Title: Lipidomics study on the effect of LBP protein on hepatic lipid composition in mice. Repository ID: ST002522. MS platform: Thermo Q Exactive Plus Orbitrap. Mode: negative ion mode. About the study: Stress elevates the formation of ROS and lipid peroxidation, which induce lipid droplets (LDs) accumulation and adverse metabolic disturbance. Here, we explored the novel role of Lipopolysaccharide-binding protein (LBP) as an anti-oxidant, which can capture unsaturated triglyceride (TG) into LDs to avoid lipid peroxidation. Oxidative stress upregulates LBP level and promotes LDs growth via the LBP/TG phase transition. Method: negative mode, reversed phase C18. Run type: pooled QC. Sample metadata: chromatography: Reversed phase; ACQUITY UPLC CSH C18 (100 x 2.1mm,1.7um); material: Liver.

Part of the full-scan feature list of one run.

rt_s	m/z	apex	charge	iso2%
467	200.393	1.0e5	-	-
469	900.577	7.9e5	1	19
469	854.496	6.1e5	1	15
469	1606.103	4.1e5	1	-
469	765.577	3.9e5	1	-
469	730.503	2.5e5	1	-
469	201.113	1.3e5	-	-
469	557.458	1.1e5	1	-
469	671.468	1.0e5	-	-
469	986.536	9.4e4	-	-
470	918.549	1.0e6	1	15
470	212.640	6.0e5	-	-
470	1656.120	4.1e5	1	-
470	1592.072	4.1e5	1	68
470	780.520	3.6e5	1	-
470	790.539	3.1e5	-	-
470	212.891	2.9e5	-	-
470	212.647	2.5e5	-	-
470	301.224	2.2e5	-	-
470	886.434	1.4e5	-	-
470	841.539	1.3e5	-	-
470	212.897	1.3e5	-	-
470	291.041	1.3e5	-	-
471	862.561	1.4e6	1	19
471	764.524	5.6e5	1	-
471	206.136	3.5e5	-	-
471	1630.106	3.3e5	1	51
471	1580.089	2.7e5	1	-
471	784.505	1.9e5	-	-
471	785.536	1.9e5	-	-
471	216.997	1.7e5	-	-
471	206.142	1.6e5	-	-
471	1566.053	1.6e5	1	-
471	206.387	1.6e5	-	-
471	709.482	1.6e5	-	-
471	677.524	1.2e5	-	-
471	230.020	8.4e4	-	-
471	813.548	8.3e4	-	-
473	792.516	4.6e5	-	-
473	847.550	3.8e5	-	-
473	1192.775	2.5e5	-	-
473	716.525	1.2e5	-	-
473	241.181	9.6e4	-	-
473	834.566	9.2e4	-	-
473	779.486	8.6e4	-	-
473	923.504	7.7e4	-	-
474	782.535	7.5e5	1	20
474	804.480	4.3e5	1	-
474	697.482	1.9e5	1	-
474	1516.037	1.7e5	-	-
474	257.939	1.2e5	-	-
476	758.498	1.2e5	1	-
477	813.491	6.2e5	1	-
477	828.481	4.2e5	1	-
478	686.477	9.0e5	1	-
478	742.504	4.7e5	1	-
478	718.483	3.4e5	1	-
478	664.420	1.5e5	-	-
480	791.533	5.9e5	-	-
480	1527.060	1.9e5	1	-
480	540.464	1.6e5	-	-
480	956.518	1.3e5	-	-
480	858.566	1.3e5	-	-
481	206.640	1.1e6	-	-
481	1608.121	1.1e6	1	53
481	763.561	1.1e6	1	17
481	206.891	5.4e5	-	-
481	206.646	4.5e5	-	-
481	1582.104	3.0e5	1	-
481	604.495	2.4e5	-	-
481	206.897	2.2e5	-	-
481	756.520	1.4e5	-	-
482	766.540	6.8e5	1	-
482	778.569	4.2e5	1	-
482	836.526	1.8e5	-	-
482	818.533	1.5e5	-	-
482	1595.107	1.2e5	-	-
482	1554.081	1.2e5	-	-
482	1531.059	1.1e5	-	-
482	309.207	1.0e5	-	-
482	223.134	9.1e4	-	-
482	307.036	8.3e4	-	-
484	733.481	1.1e6	1	16
484	962.537	2.2e5	1	-
484	849.558	2.2e5	-	-
484	723.498	1.8e5	-	-
484	870.588	1.7e5	-	-
484	880.532	1.7e5	-	-
484	768.518	1.5e5	-	-
484	840.517	1.1e5	-	-
484	839.505	1.1e5	-	-
484	261.134	9.4e4	-	-
485	969.611	1.3e6	1	-
485	961.606	1.2e6	1	-
485	1227.747	5.6e5	-	-
485	1237.778	5.4e5	1	-
485	886.554	2.2e5	-	-
485	1254.767	2.0e5	1	-
485	816.481	1.5e5	-	-
485	910.521	8.2e4	-	-
486	780.481	3.7e5	-	-
486	808.509	3.5e5	-	-
486	843.548	1.8e5	-	-
486	744.499	1.5e5	-	-
486	1351.752	1.3e5	-	-
486	283.191	1.2e5	-	-
486	570.475	1.2e5	-	-
488	830.496	7.0e5	1	19
488	926.593	4.2e5	1	-
488	860.581	2.9e5	-	-
488	1398.810	2.0e5	1	-
488	1544.069	1.6e5	-	-
488	841.521	1.2e5	-	-
488	724.499	1.1e5	-	-
488	390.870	1.0e5	-	-
488	201.076	7.7e4	-	-
489	897.551	2.4e5	1	-
489	759.498	2.3e5	-	-
489	784.549	1.8e5	1	-
489	879.584	1.3e5	-	-
491	491.341	5.9e5	1	-
491	739.503	3.7e5	-	-
491	804.480	3.6e5	1	-
491	1518.054	2.6e5	1	59
491	741.524	2.5e5	-	-
491	1493.042	2.4e5	1	30
491	809.516	1.5e5	1	-
491	866.591	8.9e4	-	-
492	868.533	1.4e6	-	-
492	797.535	1.3e6	1	-
492	200.136	8.2e5	-	-
492	1556.090	7.3e5	1	-
492	200.142	3.7e5	-	-
492	870.549	3.0e5	-	-
492	742.537	1.8e5	-	-
492	1583.109	1.7e5	-	-
492	844.538	1.2e5	-	-
492	794.556	1.1e5	-	-
492	200.638	9.4e4	-	-
493	200.387	4.0e5	-	-
493	902.591	3.1e5	-	-
493	792.517	1.9e5	-	-
493	639.496	1.7e5	1	-
493	200.393	1.6e5	-	-
495	740.550	1.0e6	-	-
495	1606.104	7.7e5	1	-
495	730.549	4.2e5	-	-
495	847.534	3.0e5	-	-
495	699.480	1.7e5	-	-
496	783.538	2.0e5	-	-
497	411.348	3.2e5	-	-
499	851.003	8.4e5	-	-
499	850.095	6.7e5	3	-
499	842.531	2.8e5	-	-
499	213.393	2.7e5	-	-
499	233.154	2.5e5	-	-
499	215.128	1.6e5	-	-
500	919.551	1.1e6	-	-
500	301.220	8.8e5	-	-
500	893.570	5.3e5	-	-
501	1545.079	4.1e5	-	-
505	219.144	8.0e5	-	-
505	674.513	6.3e5	-	-
505	219.395	4.6e5	-	-
505	1708.154	4.5e5	-	-
506	223.638	1.5e6	-	-
506	514.275	8.3e5	1	-
506	694.482	8.3e5	-	-
506	223.889	7.7e5	-	-
506	561.228	7.0e5	-	-
506	624.521	6.6e5	-	-
506	776.521	6.4e5	1	-
506	223.645	5.9e5	-	-
506	716.503	5.9e5	-	-
506	795.519	5.9e5	-	-
506	869.582	5.1e5	-	-
506	857.519	4.9e5	-	-
506	602.483	4.8e5	-	-
506	867.554	4.7e5	-	-
506	559.474	4.4e5	-	-
506	219.151	4.0e5	-	-
506	849.563	3.8e5	-	-
506	892.535	3.7e5	-	-
506	890.557	3.7e5	-	-
506	662.477	3.2e5	-	-
506	874.562	2.0e5	-	-
507	797.534	1.5e6	1	-
507	208.064	1.5e6	-	-
507	806.497	1.4e6	1	-
507	524.278	1.2e6	1	-
507	714.438	1.0e6	-	-
507	769.502	9.9e5	-	-
507	563.229	9.3e5	1	48
507	560.229	9.1e5	-	-
507	796.516	8.6e5	-	-
507	782.497	8.1e5	1	-
507	644.394	7.8e5	-	-
507	658.409	7.6e5	-	-
507	562.230	7.6e5	-	-
507	836.582	7.5e5	-	-
507	301.225	7.5e5	-	-
507	500.278	7.4e5	-	-
507	616.499	7.3e5	-	-
507	806.537	6.8e5	1	-
507	819.524	6.6e5	-	-
507	557.230	6.5e5	-	-
507	478.294	6.3e5	-	-
507	830.496	6.1e5	-	-
507	808.511	5.7e5	-	-
507	859.533	5.3e5	1	-
507	870.549	5.1e5	-	-
507	677.500	4.8e5	-	-
507	944.564	4.5e5	1	-
507	734.482	4.1e5	-	-
507	243.062	4.0e5	-	-
507	740.546	4.0e5	-	-
507	377.273	3.8e5	-	-
507	817.503	3.5e5	-	-
507	699.478	3.5e5	-	-
507	279.233	3.4e5	-	-
507	223.895	3.3e5	-	-
507	793.504	2.7e5	-	-
507	810.526	2.6e5	-	-
507	545.348	2.6e5	-	-
507	297.243	2.5e5	-	-
507	557.458	2.4e5	-	-
507	756.522	2.2e5	-	-
507	702.501	2.0e5	-	-
507	285.207	1.7e5	-	-
509	586.506	1.3e6	1	-
509	864.538	9.8e5	1	-
509	700.529	9.4e5	1	26
509	206.972	7.2e5	-	-
509	674.404	5.9e5	-	-
509	780.518	5.5e5	-	-
509	604.495	5.3e5	-	-
509	575.358	4.9e5	-	-
509	804.520	3.4e5	-	-
509	295.228	2.8e5	-	-
509	230.142	2.6e5	-	-
510	823.550	9.5e5	-	-
510	504.354	4.2e5	-	-
510	235.926	4.2e5	-	-
510	529.370	2.2e5	-	-
510	840.578	2.0e5	-	-
511	631.336	6.4e5	-	-
511	782.637	5.5e5	-	-
511	858.524	3.8e5	-	-
513	293.176	9.1e5	-	-
513	832.551	3.5e5	-	-
513	269.212	2.2e5	-	-
514	773.582	1.1e6	-	-
517	554.479	1.5e6	-	-
517	685.482	1.4e6	1	-
518	723.498	1.4e6	-	-
518	206.897	1.3e6	-	-
518	816.560	6.4e5	-	-
519	221.394	1.5e6	-	-
519	221.638	1.5e6	-	-
520	301.227	1.3e6	-	-
520	221.645	7.1e5	-	-
522	911.568	1.1e6	-	-
523	899.566	1.4e6	-	-
523	862.433	4.6e5	-	-
524	721.503	1.1e6	1	-
524	213.144	1.1e6	-	-
524	1635.141	1.1e6	-	-
524	726.508	6.1e5	-	-
525	231.931	7.6e5	-	-
528	1505.081	6.2e5	-	-
529	301.218	7.8e5	-	-
530	390.032	4.3e5	-	-
530	390.282	4.2e5	-	-
535	1612.150	1.4e6	-	-
535	207.395	7.8e5	-	-
535	808.548	7.6e5	-	-
535	207.150	7.1e5	-	-
535	725.514	5.3e5	-	-
536	768.555	1.1e6	-	-
536	425.363	7.8e5	-	-
536	752.526	7.6e5	1	-
536	793.557	4.9e5	-	-
536	207.401	4.1e5	-	-
536	216.007	1.8e5	-	-
538	1502.022	4.7e5	-	-
538	1528.037	4.4e5	1	-
539	838.432	7.0e5	1	-
539	303.233	5.0e5	-	-
542	872.566	1.4e6	1	-
543	778.535	7.5e5	-	-
543	864.447	5.4e5	-	-
543	747.568	2.8e5	-	-
544	1572.099	1.1e6	1	69
544	911.567	4.0e5	-	-
544	213.150	2.3e5	-	-
546	920.564	3.6e5	-	-
546	213.144	3.1e5	-	-
546	898.570	2.7e5	-	-
547	786.529	8.2e5	-	-
548	768.558	8.2e5	-	-
548	728.525	6.9e5	-	-
548	769.559	6.6e5	-	-
550	715.452	9.1e5	-	-
550	1472.072	7.5e5	1	-
550	1454.021	7.1e5	1	-
550	715.571	6.3e5	-	-
550	714.163	5.9e5	-	-
550	1460.065	3.9e5	-	-
551	836.581	1.3e6	1	-
551	231.931	9.2e5	-	-
551	814.433	8.2e5	1	-
551	714.870	4.5e5	-	-
551	1494.043	4.1e5	-	-
551	362.875	1.9e5	-	-
552	1510.087	7.9e5	1	-
552	1492.041	7.8e5	-	-
552	600.522	7.7e5	1	-
552	279.233	3.8e5	-	-
552	747.561	2.6e5	-	-
552	281.249	2.1e5	-	-
552	762.569	2.0e5	-	-
553	844.511	4.1e5	-	-
553	787.534	3.7e5	-	-
553	210.144	3.3e5	-	-
553	855.560	3.0e5	-	-
553	682.473	2.1e5	-	-
553	1486.079	1.8e5	-	-
555	558.466	7.6e5	-	-
555	585.486	6.2e5	-	-
555	636.483	6.1e5	-	-
555	1507.057	5.4e5	-	-
555	1536.101	5.1e5	-	-
555	1264.018	4.5e5	-	-
555	522.489	4.2e5	-	-
555	1519.059	3.6e5	1	-
555	1488.043	3.1e5	1	75
555	729.528	2.0e5	-	-
556	741.449	6.6e5	-	-
557	840.452	6.9e5	1	-
557	1505.044	2.1e5	-	-
557	390.870	1.9e5	-	-
557	927.459	1.5e5	-	-
557	763.573	1.5e5	-	-
559	823.551	2.4e5	-	-
559	806.498	2.0e5	-	-
559	285.207	1.1e5	-	-
560	249.978	3.2e5	-	-
560	894.549	2.3e5	-	-
560	877.580	1.9e5	-	-
560	1533.099	1.8e5	-	-
560	203.145	1.7e5	-	-
560	734.513	1.2e5	-	-
560	830.497	1.1e5	-	-
560	227.128	1.0e5	-	-
560	200.892	7.8e4	-	-
561	786.566	1.2e6	1	-
561	588.478	8.0e5	-	-
561	864.448	4.5e5	1	-
561	825.566	4.0e5	-	-
561	552.500	3.9e5	-	-
561	813.545	3.4e5	-	-
561	1478.874	3.1e5	-	-
561	824.547	2.9e5	-	-
561	1531.056	2.5e5	-	-
561	208.064	2.1e5	-	-
561	614.537	1.8e5	-	-
561	299.259	1.5e5	-	-
561	1528.038	1.0e5	-	-
563	832.512	9.9e5	1	-
563	837.547	4.6e5	-	-
563	257.939	1.4e5	-	-
563	480.310	9.9e4	-	-
564	913.583	1.2e6	1	-
564	884.566	5.6e5	-	-
564	798.546	4.9e5	-	-
564	204.144	3.3e5	-	-
564	204.395	1.7e5	-	-
565	1598.118	1.0e6	1	60
565	1650.171	6.9e5	1	56
565	864.613	6.0e5	1	-
565	834.574	1.3e5	-	-
567	1688.184	6.2e5	1	-
567	1574.117	5.8e5	1	51
567	702.544	3.5e5	1	-
567	868.607	2.7e5	-	-
568	219.906	9.4e5	-	-
568	868.564	7.3e5	1	33
568	313.238	3.6e5	-	-
568	921.600	2.9e5	-	-
568	1662.169	2.2e5	1	-
568	311.223	1.5e5	-	-
569	895.582	2.9e5	-	-
569	1636.156	2.0e5	-	-
571	702.508	6.2e5	-	-
571	235.926	2.6e5	-	-
572	790.503	7.1e5	1	-
572	737.514	6.8e5	-	-
572	1587.120	6.3e5	-	-
572	822.438	5.8e5	-	-
573	614.537	1.3e6	1	-
